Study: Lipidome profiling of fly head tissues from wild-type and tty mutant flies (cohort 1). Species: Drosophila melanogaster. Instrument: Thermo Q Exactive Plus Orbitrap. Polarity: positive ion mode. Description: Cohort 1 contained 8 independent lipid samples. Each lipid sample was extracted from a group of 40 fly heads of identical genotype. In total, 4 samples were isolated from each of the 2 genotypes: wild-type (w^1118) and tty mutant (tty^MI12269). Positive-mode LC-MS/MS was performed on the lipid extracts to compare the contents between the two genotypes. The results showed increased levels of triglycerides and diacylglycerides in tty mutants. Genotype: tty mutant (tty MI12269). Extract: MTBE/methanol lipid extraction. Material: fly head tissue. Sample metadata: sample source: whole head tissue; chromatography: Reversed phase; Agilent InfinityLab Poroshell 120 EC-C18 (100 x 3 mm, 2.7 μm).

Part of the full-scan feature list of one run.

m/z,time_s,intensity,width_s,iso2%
516.427,987,9.2e4,14,-
923.872,988,1.7e5,9,-
343.262,988,8.4e4,6,-
331.209,988,7.0e4,3,-
450.277,988,6.5e4,7,-
569.905,988,6.1e4,6,-
904.760,988,5.9e4,5,-
738.625,988,5.1e4,3,-
880.742,988,4.1e5,6,-
842.728,988,1.8e5,10,-
971.882,988,1.6e5,6,-
430.888,988,1.5e5,7,-
368.264,988,1.3e5,3,-
601.519,988,1.2e5,6,-
536.957,988,1.1e5,5,-
521.440,988,1.1e5,6,-
929.835,988,8.8e4,13,-
459.424,988,7.8e4,3,-
869.697,988,6.6e4,8,-
567.912,988,5.6e4,5,-
748.725,989,1.2e5,5,-
878.779,989,3.0e5,3,-
435.314,989,5.8e4,10,-
928.833,991,1.6e5,4,-
622.564,991,1.5e5,5,-
805.712,991,1.4e5,3,-
724.644,991,5.8e4,7,-
912.801,991,5.9e4,3,-
650.587,992,5.4e5,9,-
782.724,992,2.5e5,4,-
747.722,992,1.7e5,4,-
662.587,992,1.4e5,5,-
792.780,992,1.2e5,4,-
830.724,992,1.1e5,6,-
728.559,992,1.1e5,5,-
755.695,992,9.8e4,5,-
663.590,992,9.5e4,4,-
731.577,992,8.9e4,10,-
561.916,992,8.8e4,3,-
734.811,992,8.7e4,9,-
